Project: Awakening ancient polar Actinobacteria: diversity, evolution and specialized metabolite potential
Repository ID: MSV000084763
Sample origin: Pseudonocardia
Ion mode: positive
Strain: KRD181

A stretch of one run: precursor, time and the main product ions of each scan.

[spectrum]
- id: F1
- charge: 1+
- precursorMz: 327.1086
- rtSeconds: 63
89.8864   21;
94.0014   25;
98.9844   52;
104.0025   22;
117.8846   20;
174.9919   73;
202.2459   39;
206.0334   242;
207.0488   23;
218.0839   21;
221.1653   20;
224.0442   193;
228.7398   32;
251.0003   161;
257.0646   24;
257.2278   25;
257.2579   24;
281.1017   1000;
284.0657   74;
301.2950   20

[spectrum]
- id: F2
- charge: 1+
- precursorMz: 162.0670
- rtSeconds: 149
76.1084   73;
105.1174   68;
120.0559   107;
129.8699   63;
134.0808   221;
151.0713   64;
155.0247   69;
162.0661   1000

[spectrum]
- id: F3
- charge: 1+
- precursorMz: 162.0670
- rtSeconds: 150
57.0472   43;
68.1022   51;
83.8873   59;
89.8840   80;
100.8604   50;
110.0462   46;
111.1251   65;
111.8806   48;
120.0554   129;
134.0813   154;
149.0058   53;
153.0860   48;
158.9611   46;
162.0661   1000

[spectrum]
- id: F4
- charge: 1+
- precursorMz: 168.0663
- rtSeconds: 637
84.9602   1000;
102.9708   44;
125.9869   369;
143.9975   347;
162.0082   77;
168.0662   426

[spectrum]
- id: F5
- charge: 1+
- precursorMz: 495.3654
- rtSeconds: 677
202.2368   71;
230.0287   33;
238.1809   1000;
256.1915   958;
257.0388   29;
257.1025   41;
273.2141   30;
284.0665   99;
320.2599   199;
338.2701   644;
341.9233   30;
356.2807   486;
374.2915   147;
389.7871   29;
389.8274   52;
389.8715   45;
410.0346   31;
418.2835   29;
418.7143   37;
438.0562   31;
448.2633   34;
448.3618   59

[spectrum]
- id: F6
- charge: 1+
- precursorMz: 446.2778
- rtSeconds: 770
136.0624   1000;
137.0666   23;
199.2488   20;
202.2347   25;
252.1738   21;
257.0232   22;
257.0915   24;
257.0969   25;
257.1171   21;
257.1920   35;
275.2012   162;
284.0671   63;
293.2122   94;
329.3687   27;
389.2547   27;
389.8203   41

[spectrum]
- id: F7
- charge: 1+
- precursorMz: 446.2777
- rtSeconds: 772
136.0624   1000;
137.0654   27;
199.2497   26;
202.2347   40;
257.0127   21;
257.1230   24;
257.2811   20;
275.2014   143;
284.0668   72;
293.2119   123;
329.3730   23;
335.2010   22;
389.8425   45;
410.2568   32

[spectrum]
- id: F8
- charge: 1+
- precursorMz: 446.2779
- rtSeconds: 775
123.0527   37;
136.0625   1000;
202.2337   74;
254.8759   44;
257.0189   41;
257.0519   52;
257.0990   34;
257.1089   51;
257.2386   41;
275.2012   137;
284.0667   132;
293.2126   95;
329.3835   62;
335.2069   39;
336.2121   37;
339.1316   36;
344.9426   38;
351.9043   35;
389.2511   47;
389.8334   62;
389.8554   78;
410.2532   42

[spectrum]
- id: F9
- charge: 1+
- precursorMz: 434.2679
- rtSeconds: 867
174.1292   80;
191.9518   46;
199.2216   45;
202.2357   85;
228.7691   58;
252.1755   59;
257.0366   59;
257.1020   43;
257.1293   78;
257.1483   62;
284.0669   137;
284.1612   47;
287.2126   836;
303.1706   86;
304.2775   42;
315.2075   1000;
317.1864   81;
329.3722   77;
389.8110   41;
389.8325   109;
392.4550   45;
418.7496   61

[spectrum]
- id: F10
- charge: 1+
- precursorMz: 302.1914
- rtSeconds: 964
81.0493   25;
97.8712   23;
102.0225   24;
120.8696   23;
136.8734   22;
163.8179   21;
178.8381   27;
181.1235   28;
188.1869   26;
202.2417   52;
228.7552   23;
232.1128   1000;
233.1161   167;
252.1536   31;
257.0631   26;
257.1608   28;
257.2448   32;
257.2717   28;
258.1708   28;
275.1768   65;
284.0670   102;
302.1911   52

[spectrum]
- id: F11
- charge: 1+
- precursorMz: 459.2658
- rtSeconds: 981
232.1127   1000;
233.1161   153;
284.0673   25;
413.2597   141;
414.2632   39

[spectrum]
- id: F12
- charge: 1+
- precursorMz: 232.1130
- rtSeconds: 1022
51.0493   52;
53.0184   49;
73.9008   43;
89.8846   88;
103.9921   49;
105.9155   49;
113.8406   46;
132.0374   56;
144.8630   43;
158.8694   58;
173.9680   53;
201.0790   53;
202.2402   170;
232.1128   1000

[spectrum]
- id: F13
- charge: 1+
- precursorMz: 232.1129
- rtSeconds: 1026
73.9356   50;
80.0033   52;
89.0044   52;
89.8851   121;
137.8897   70;
202.2407   116;
232.1129   1000

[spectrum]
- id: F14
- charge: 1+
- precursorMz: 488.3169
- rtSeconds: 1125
182.0971   230;
202.2381   100;
240.1757   135;
260.1079   73;
268.1705   747;
269.1741   173;
274.1252   75;
275.1329   58;
284.0668   130;
316.2071   189;
317.2094   96;
329.3954   56;
344.2018   1000;
345.2052   232;
367.9918   90;
389.7618   59;
389.7910   76;
389.8027   76;
416.2231   193;
417.2249   72;
464.2900   60;
488.3174   314

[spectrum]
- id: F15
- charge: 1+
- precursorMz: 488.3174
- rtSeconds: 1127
182.0972   212;
202.2392   126;
240.1752   166;
257.1489   92;
257.1986   84;
260.1072   71;
268.1707   695;
269.1738   178;
275.1318   83;
284.0666   260;
316.2065   343;
317.2085   108;
344.2020   1000;
345.2056   188;
366.1722   77;
367.9917   98;
389.8152   129;
416.2225   214;
417.2251   81;
418.7125   84;
448.3664   105;
488.3170   351

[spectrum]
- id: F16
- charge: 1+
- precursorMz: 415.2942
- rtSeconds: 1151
106.9044   40;
111.1151   44;
120.1072   42;
143.8700   48;
161.0054   41;
184.2005   40;
193.0961   58;
202.2400   103;
232.2601   45;
251.1375   1000;
252.1407   96;
257.2045   42;
257.2186   64;
268.9921   37;
284.0672   132;
329.4043   52;
335.1673   45;
349.2444   56;
371.8965   48;
373.4408   46;
389.8670   91;
405.4059   47

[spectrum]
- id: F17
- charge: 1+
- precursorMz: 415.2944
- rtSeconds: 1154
107.0954   36;
127.0953   38;
143.8823   35;
163.9619   42;
202.2400   95;
218.0841   44;
237.1398   62;
238.0051   37;
240.8502   37;
251.1374   1000;
252.1397   98;
280.6877   43;
284.0658   131;
320.3327   57;
380.7370   38;
389.8041   53;
389.8349   102;
389.8559   51

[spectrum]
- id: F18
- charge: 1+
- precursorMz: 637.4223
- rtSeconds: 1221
199.2359   64;
202.2394   93;
203.7859   56;
220.7528   49;
228.7487   78;
233.7907   50;
250.1508   55;
252.1553   63;
257.1975   61;
284.0668   223;
288.7816   53;
374.2493   92;
389.8052   145;
392.2596   535;
393.2622   109;
410.2704   1000;
411.2736   181;
448.2817   97;
537.8113   91

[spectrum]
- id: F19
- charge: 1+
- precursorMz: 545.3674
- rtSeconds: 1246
191.7803   38;
202.2354   67;
252.2258   39;
257.0428   43;
257.0804   46;
257.1858   38;
284.0667   124;
288.7451   34;
356.2431   34;
357.0893   38;
360.1935   40;
385.1296   34;
389.7970   68;
389.8185   52;
415.0126   34;
415.8416   34;
418.7045   40;
448.4007   58;
451.0147   36;
452.7280   39;
503.3202   1000;
504.3237   234

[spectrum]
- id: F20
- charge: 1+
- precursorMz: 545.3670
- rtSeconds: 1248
202.2354   53;
244.2463   28;
250.0283   36;
252.2115   37;
257.0422   29;
257.1666   52;
273.3370   27;
284.0671   115;
311.1726   28;
341.6852   35;
355.1089   31;
389.8065   75;
448.8901   30;
472.7051   45;
486.8903   29;
503.3202   1000;
504.3230   232

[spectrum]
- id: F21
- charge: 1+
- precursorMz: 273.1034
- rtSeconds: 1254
71.0168   52;
83.0723   47;
89.8817   60;
125.9142   54;
133.0900   46;
143.9558   45;
154.8376   50;
161.1376   62;
162.9736   47;
178.1717   49;
183.2341   44;
184.8671   49;
185.0717   1000;
202.2333   109;
213.0667   453;
233.9409   61;
252.1877   63;
254.1064   53;
257.0738   80;
257.1848   84;
263.2589   54;
265.8001   56

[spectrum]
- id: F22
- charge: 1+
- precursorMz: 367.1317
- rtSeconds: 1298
202.2391   27;
247.0738   1000;
248.0773   106;
284.0665   45

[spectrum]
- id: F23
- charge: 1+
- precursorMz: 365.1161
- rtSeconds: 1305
94.9078   41;
99.1275   39;
100.1210   46;
128.0957   38;
136.9447   40;
202.2362   68;
206.2292   47;
210.8281   44;
247.0737   1000;
248.0766   83;
249.7655   42;
257.0481   43;
257.0912   53;
257.1669   56;
257.8777   41;
258.8743   52;
274.1262   47;
284.0668   156;
335.1779   49;
352.0637   46;
354.8380   55

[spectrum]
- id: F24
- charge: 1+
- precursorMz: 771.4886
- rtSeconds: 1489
202.1807   65;
202.2314   97;
252.1984   48;
257.1519   51;
257.1869   68;
260.0366   51;
284.0664   161;
329.3997   69;
389.8222   46;
389.8374   52;
389.8596   75;
419.2285   119;
448.3521   53;
507.2804   136;
523.2734   81;
645.3456   80;
645.6238   85;
676.4683   46;
685.3781   1000;
686.3815   376;
699.3960   62;
715.4667   48

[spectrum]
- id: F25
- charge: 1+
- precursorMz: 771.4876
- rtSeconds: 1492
202.2317   103;
252.2099   54;
257.1033   92;
257.1947   79;
257.2445   76;
284.0664   187;
389.8173   130;
418.7283   75;
419.2246   122;
448.3721   61;
472.7059   73;
477.2226   47;
507.2769   143;
523.2717   64;
542.8279   47;
551.3039   58;
622.2370   56;
645.3491   114;
645.6561   127;
646.3582   50;
685.3782   1000;
686.3821   395

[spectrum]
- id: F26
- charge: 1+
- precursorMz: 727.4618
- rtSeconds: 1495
202.1797   38;
202.2318   70;
257.1305   54;
257.1521   58;
257.1856   48;
284.0669   141;
287.1470   46;
329.4012   54;
375.1960   47;
389.8156   50;
389.8576   61;
435.2200   60;
448.3521   42;
463.2529   106;
472.6851   52;
479.2454   76;
502.9540   38;
601.3188   120;
641.3513   1000;
642.3542   359;
645.6199   80;
655.3660   57

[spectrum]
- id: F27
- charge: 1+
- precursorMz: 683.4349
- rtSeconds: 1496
202.2349   99;
229.2121   60;
243.1201   63;
257.1071   58;
257.1200   72;
257.1879   68;
284.0676   192;
331.1725   79;
389.7977   68;
389.8131   102;
389.8544   57;
418.7042   82;
419.2260   130;
431.0714   62;
448.3024   56;
448.3529   70;
466.7561   61;
557.2944   121;
597.3259   1000;
598.3299   308;
611.3450   87;
645.6040   94

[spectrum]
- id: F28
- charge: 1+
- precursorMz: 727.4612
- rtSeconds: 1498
202.2320   75;
250.0046   43;
252.1875   47;
271.1533   43;
284.0668   151;
287.1470   102;
329.3869   50;
375.2003   93;
389.8265   115;
418.6895   47;
435.2210   59;
448.3342   57;
463.2525   207;
468.6864   45;
479.2476   53;
507.2751   57;
601.3182   105;
602.3259   43;
641.3510   1000;
642.3549   324;
645.5952   89;
655.3630   53

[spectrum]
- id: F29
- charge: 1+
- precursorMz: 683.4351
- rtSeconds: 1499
202.2335   54;
228.7368   34;
243.1210   41;
252.1753   50;
271.1531   32;
284.0663   105;
287.1477   57;
329.3701   32;
331.1749   70;
389.8457   73;
419.2253   119;
435.2222   43;
448.3086   45;
472.6624   37;
537.7791   33;
557.2943   93;
558.2954   44;
597.3255   1000;
598.3292   291;
611.3425   65;
612.3359   31;
645.5646   70

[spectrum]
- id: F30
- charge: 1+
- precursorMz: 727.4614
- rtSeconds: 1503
202.2298   108;
228.7661   59;
257.1489   61;
257.1809   67;
271.1534   65;
284.0670   187;
287.1479   102;
329.3899   76;
331.1729   97;
375.1996   178;
418.7408   64;
435.2212   120;
448.3379   78;
463.2524   321;
472.7239   85;
479.2479   205;
601.3205   185;
641.3516   1000;
642.3564   358;
643.3589   81;
645.6051   100;
655.3615   88

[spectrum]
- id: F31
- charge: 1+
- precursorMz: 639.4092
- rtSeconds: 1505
202.2327   71;
257.1065   38;
257.1198   37;
257.1411   51;
257.1671   42;
271.1517   62;
284.0669   119;
287.1470   65;
375.1998   124;
389.8068   70;
389.8551   35;
418.7520   39;
431.4426   37;
472.7313   67;
485.1106   35;
513.2673   129;
533.1589   36;
545.2852   37;
547.8941   49;
553.2995   1000;
554.3036   285;
567.3181   77

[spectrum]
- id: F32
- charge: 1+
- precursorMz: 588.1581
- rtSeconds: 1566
153.1801   59;
199.2329   124;
202.2316   156;
206.9053   62;
252.1536   76;
257.1541   70;
257.1809   101;
257.2729   80;
257.3224   69;
284.0660   224;
299.7270   65;
329.3426   108;
389.8263   193;
418.7306   105;
426.4878   64;
448.2748   108;
467.0847   1000;
537.8381   81;
586.1461   85

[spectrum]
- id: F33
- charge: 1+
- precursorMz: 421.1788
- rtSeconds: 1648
119.1228   62;
126.9406   55;
133.0655   418;
158.2070   52;
177.1678   58;
184.0477   52;
202.2309   150;
206.7791   57;
228.0758   66;
229.0654   62;
238.2123   54;
239.8596   54;
250.0524   54;
257.2428   63;
277.1596   1000;
278.1625   121;
284.0673   205;
299.1414   147;
323.1917   57;
329.4070   66;
389.8185   181;
418.7679   91

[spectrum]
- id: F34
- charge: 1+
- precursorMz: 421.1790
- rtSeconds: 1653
110.9520   40;
110.9926   39;
111.1183   39;
128.8454   42;
131.0496   116;
133.0656   356;
199.2531   44;
202.2333   92;
231.7753   38;
250.0451   52;
257.0883   38;
257.1868   63;
277.1595   1000;
278.1632   147;
284.0669   138;
299.1424   107;
309.7388   50;
329.3757   48;
389.7860   49;
389.8600   58;
389.8946   60;
418.7582   55

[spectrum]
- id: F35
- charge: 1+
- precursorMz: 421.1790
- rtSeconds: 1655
125.9318   44;
131.0499   257;
133.0654   235;
199.2527   56;
202.1840   51;
202.2344   91;
252.1797   42;
257.0736   43;
257.1936   41;
257.2123   51;
257.2435   47;
277.1595   1000;
278.1631   211;
284.0666   128;
299.1422   133;
300.1461   37;
317.1503   67;
351.3576   40;
365.6802   39;
389.7947   58;
410.1475   42;
418.7577   42

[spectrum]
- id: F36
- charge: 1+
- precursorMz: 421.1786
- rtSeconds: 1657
131.0497   329;
132.8610   33;
133.0653   170;
135.8896   36;
150.9665   36;
190.7978   33;
199.2361   42;
202.2337   70;
243.1363   36;
252.1610   43;
257.1100   32;
257.1548   37;
257.1740   44;
257.2310   37;
277.1594   1000;
278.1631   147;
284.0668   126;
288.7085   44;
299.1416   119;
329.3570   54;
335.2271   33;
389.8431   92

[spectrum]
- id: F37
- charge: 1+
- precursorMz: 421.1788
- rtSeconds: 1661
105.0300   26;
112.8921   28;
125.9319   27;
131.0498   282;
133.0652   159;
150.9754   33;
199.2224   38;
202.2313   56;
257.1420   46;
257.1704   49;
277.1595   1000;
278.1624   178;
284.0668   120;
299.1415   94;
300.1442   35;
329.3463   57;
356.9511   26;
389.8134   39;
389.8571   84

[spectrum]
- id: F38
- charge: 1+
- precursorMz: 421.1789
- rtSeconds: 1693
125.9248   29;
145.1680   28;
199.2549   37;
202.2338   50;
219.0181   28;
228.7582   30;
239.1494   85;
250.0275   29;
252.1810   35;
257.1256   35;
257.1691   29;
277.1595   402;
278.1628   47;
284.0662   102;
299.1416   1000;
300.1447   107;
317.1519   126;
329.3813   46;
349.7008   29;
389.7304   28;
389.8325   93;
418.7310   40

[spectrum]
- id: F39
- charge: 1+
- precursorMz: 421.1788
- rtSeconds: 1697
110.8605   59;
202.2371   158;
230.1376   55;
239.1495   190;
241.1624   59;
252.1706   80;
256.7513   52;
256.9348   60;
257.1480   63;
257.1632   76;
257.2214   76;
258.2254   65;
259.8089   56;
277.1592   321;
284.0667   203;
299.1415   1000;
317.1506   70;
328.8703   53;
329.3672   95;
389.8218   121;
389.8445   97;
418.7244   108

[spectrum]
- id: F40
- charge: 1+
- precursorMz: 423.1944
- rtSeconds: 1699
133.0654   562;
134.0687   34;
173.0966   20;
202.2354   48;
257.1267   23;
257.1616   30;
279.1750   1000;
280.1783   117;
284.0672   62;
300.1451   32;
301.1571   195;
319.1682   46;
329.3644   24;
335.2117   23;
389.8632   56;
408.1812   22;
418.7256   27

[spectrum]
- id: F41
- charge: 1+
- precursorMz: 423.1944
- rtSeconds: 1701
133.0654   529;
134.0687   45;
202.2368   25;
252.1728   20;
279.1750   1000;
280.1786   188;
284.0669   41;
301.1571   247;
302.1601   42;
319.1673   44;
365.1944   39;
389.8218   33

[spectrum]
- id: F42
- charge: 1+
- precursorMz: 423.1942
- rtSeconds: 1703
133.0654   533;
134.0688   25;
202.2342   25;
279.1750   1000;
280.1785   75;
284.0668   34;
301.1572   212;
319.1672   43;
389.8331   22

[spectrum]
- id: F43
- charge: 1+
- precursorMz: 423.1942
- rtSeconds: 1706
133.0654   524;
134.0686   47;
202.2339   30;
279.1752   1000;
280.1785   180;
284.0675   45;
301.1573   205;
302.1616   25;
319.1677   28;
365.1953   32;
389.7820   21

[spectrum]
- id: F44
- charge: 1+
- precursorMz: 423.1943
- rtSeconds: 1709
133.0655   522;
134.0687   61;
202.2370   35;
279.1752   1000;
280.1786   196;
284.0669   48;
301.1575   217;
302.1617   40;
319.1683   44;
365.1939   62;
389.8276   34

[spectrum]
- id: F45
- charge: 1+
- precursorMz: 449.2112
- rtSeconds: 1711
128.9848   57;
186.1763   65;
192.8403   63;
199.2456   86;
202.2392   119;
207.9932   52;
257.1162   86;
273.0413   63;
284.0664   245;
302.1284   68;
329.3618   89;
337.9255   74;
381.2227   124;
389.8036   101;
389.8347   77;
389.8692   72;
421.2149   1000;
422.2182   224

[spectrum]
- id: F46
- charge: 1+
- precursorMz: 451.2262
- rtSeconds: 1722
125.9235   34;
126.0755   30;
163.0947   24;
183.1249   27;
199.2436   31;
202.2350   84;
257.0327   28;
257.0750   51;
257.1775   46;
257.1971   27;
257.3069   31;
258.9978   30;
284.0664   85;
303.1366   464;
304.1398   1000;
305.1429   88;
329.3633   45;
331.1677   113;
369.4134   27;
389.8406   83;
389.8676   36;
448.3008   48

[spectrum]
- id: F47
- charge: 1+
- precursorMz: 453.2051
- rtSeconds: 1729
199.2399   73;
257.0815   66;
257.1894   81;
257.2284   93;
257.2585   67;
276.2432   61;
284.0667   252;
299.8841   60;
303.1369   590;
304.1399   1000;
305.1433   86;
316.6758   64;
329.3565   109;
331.1681   108;
358.9363   62;
371.3098   75;
389.6938   72;
389.8069   114;
389.8611   107;
413.9959   69;
418.7203   71;
448.2894   95

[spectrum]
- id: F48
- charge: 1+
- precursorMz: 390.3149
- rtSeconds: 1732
102.9244   24;
176.8780   27;
199.2516   32;
202.2322   49;
212.1614   24;
252.1774   31;
257.1008   27;
257.1718   34;
275.1683   35;
284.0668   102;
294.9128   27;
295.9886   27;
301.2898   49;
319.3004   154;
329.3730   34;
336.3269   1000;
336.3575   23;
344.2389   50;
354.3375   308;
355.3255   33;
362.7321   24;
375.0717   23

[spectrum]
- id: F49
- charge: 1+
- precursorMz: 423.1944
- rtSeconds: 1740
173.0968   23;
279.1750   381;
280.1784   21;
284.0676   23;
301.1572   1000;
302.1606   55;
319.1679   101

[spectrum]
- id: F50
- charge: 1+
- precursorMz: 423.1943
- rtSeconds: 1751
202.2372   26;
279.1753   270;
280.1780   60;
284.0665   45;
301.1573   1000;
302.1604   190;
319.1674   83;
365.1947   66;
389.8226   39

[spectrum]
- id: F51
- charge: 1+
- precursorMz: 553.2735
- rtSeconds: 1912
168.9433   57;
202.2340   125;
252.2046   91;
257.0374   55;
257.1743   58;
257.2552   63;
261.1660   75;
268.8307   65;
282.2953   55;
283.7757   60;
284.0667   211;
361.2060   60;
389.8441   146;
430.2251   109;
431.2362   1000;
432.2394   294;
444.0151   58;
448.3647   100;
464.4306   55;
472.7253   61;
494.7625   60;
544.1551   55

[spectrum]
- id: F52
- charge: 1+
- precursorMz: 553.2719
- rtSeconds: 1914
148.0980   43;
155.0889   40;
171.8086   52;
191.1270   46;
202.2311   135;
230.2109   48;
248.0685   40;
252.1566   46;
252.2114   83;
257.1139   49;
257.1779   58;
273.2484   56;
284.0658   181;
303.0586   59;
361.2473   44;
389.8014   182;
395.1099   46;
396.9730   53;
404.9069   52;
431.2358   1000;
432.2391   278;
448.3742   106

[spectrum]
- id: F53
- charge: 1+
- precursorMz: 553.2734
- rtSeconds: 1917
152.8425   58;
167.1875   48;
202.2344   76;
250.0268   61;
252.1868   75;
254.2877   51;
257.0718   68;
257.1108   67;
257.1676   78;
278.3107   48;
284.0672   170;
294.1388   53;
329.3912   99;
389.7624   58;
389.7774   56;
389.8217   113;
418.7292   86;
431.2358   1000;
432.2396   208;
438.2620   47;
448.3362   105;
472.7071   61

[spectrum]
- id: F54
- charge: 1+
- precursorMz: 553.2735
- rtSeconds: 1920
162.1544   38;
192.9618   33;
202.2328   82;
219.1163   36;
239.9412   32;
257.1062   33;
257.2298   44;
257.2928   37;
257.3103   31;
284.0672   104;
329.3946   48;
348.0961   31;
349.1539   32;
376.0895   32;
389.7970   62;
389.8279   47;
431.2357   1000;
432.2391   281;
433.2400   46;
459.9129   36;
472.7347   52;
482.7771   38

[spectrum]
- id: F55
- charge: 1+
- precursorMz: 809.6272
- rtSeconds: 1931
250.7589   75;
257.1590   103;
257.1689   106;
257.2099   101;
284.0669   219;
306.0146   63;
309.2401   68;
332.7065   67;
335.2224   92;
389.8309   165;
392.1357   63;
415.2842   69;
417.6785   64;
448.3255   75;
527.3715   1000;
527.6993   67;
528.3751   230;
585.6978   64;
603.5316   92;
615.8531   70;
625.5198   232;
645.5837   132

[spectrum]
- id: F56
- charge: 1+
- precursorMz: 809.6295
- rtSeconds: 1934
222.8706   36;
252.1895   48;
252.8462   37;
257.2004   66;
257.2781   37;
284.0666   161;
329.3888   50;
389.8358   86;
389.8624   49;
418.7392   50;
448.3312   63;
472.7177   44;
518.2931   42;
527.3718   1000;
528.3758   230;
577.4308   39;
603.5362   99;
625.5181   297;
626.5217   99;
645.5990   66;
670.4936   49;
742.2047   45

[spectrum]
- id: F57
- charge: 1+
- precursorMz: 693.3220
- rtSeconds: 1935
199.2536   69;
202.2336   99;
228.7563   63;
257.1439   59;
284.0672   161;
309.1107   535;
310.1140   74;
329.3785   62;
389.8470   148;
407.1991   1000;
408.2021   183;
418.7266   89;
445.2897   50;
448.3155   74;
472.7030   59;
485.2304   62;
551.5043   659;
552.5081   277;
571.2831   373;
572.2892   116;
572.4219   261;
645.5785   87

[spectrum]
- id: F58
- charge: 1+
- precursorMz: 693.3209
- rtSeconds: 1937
199.2483   30;
202.2360   53;
219.8209   32;
252.1738   38;
257.1130   32;
257.1635   29;
284.0674   90;
309.1106   456;
310.1135   56;
329.3673   30;
389.8526   79;
407.1992   1000;
408.2028   191;
485.2302   37;
550.4891   35;
551.5050   322;
552.5074   110;
571.2833   196;
571.4190   138;
572.4222   111;
645.5604   59;
676.8763   29

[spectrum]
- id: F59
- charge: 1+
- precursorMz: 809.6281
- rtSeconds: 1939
249.8199   21;
252.1761   22;
252.2328   21;
257.1741   43;
284.0667   62;
389.8496   58;
448.3130   27;
527.3715   1000;
528.3754   275;
603.5361   86;
625.5176   297;
626.5215   108;
645.5677   49;
670.5748   22

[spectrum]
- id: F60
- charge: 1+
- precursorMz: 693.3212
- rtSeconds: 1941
202.2348   42;
257.1985   27;
268.9753   34;
284.0667   86;
309.1104   413;
310.1151   40;
327.1206   30;
389.8126   27;
389.8398   27;
389.8610   25;
407.1995   1000;
408.2029   175;
417.3690   26;
418.7306   26;
486.1925   26;
551.5046   245;
552.5082   91;
556.2650   23;
571.2839   131;
571.4199   54;
572.4213   79;
645.6111   65

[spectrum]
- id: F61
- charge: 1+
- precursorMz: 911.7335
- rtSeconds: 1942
257.1353   34;
284.0670   87;
329.3958   44;
333.2049   40;
335.2199   123;
337.2356   263;
389.8150   41;
389.8622   35;
448.3477   44;
627.4651   63;
628.4659   36;
629.4756   207;
630.4817   79;
631.4921   498;
632.4949   143;
645.6180   62;
653.4783   102;
654.4814   61;
655.4921   1000;
656.4948   324;
791.5455   50;
808.9330   49

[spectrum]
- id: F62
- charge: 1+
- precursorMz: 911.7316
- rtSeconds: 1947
257.1826   75;
257.2198   68;
284.0666   164;
329.3955   67;
335.1922   62;
335.2220   111;
337.2358   223;
389.8238   107;
418.7038   62;
448.3445   85;
472.6782   70;
537.8044   75;
629.4777   175;
631.4914   380;
632.4954   158;
645.6157   122;
653.4804   99;
654.4810   66;
655.4923   1000;
656.4954   305;
785.2921   65;
840.3722   58

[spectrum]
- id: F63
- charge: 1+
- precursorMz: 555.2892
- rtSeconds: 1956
145.0054   23;
189.7938   26;
202.2359   56;
209.9713   26;
222.1985   22;
252.1986   34;
256.8878   20;
263.1802   49;
284.0670   82;
325.8568   21;
389.7273   28;
389.7863   51;
389.8121   31;
432.2397   29;
433.2514   1000;
434.2549   281;
442.2635   23;
448.3537   26;
455.4469   21;
472.6644   34;
524.5539   23;
537.7821   35
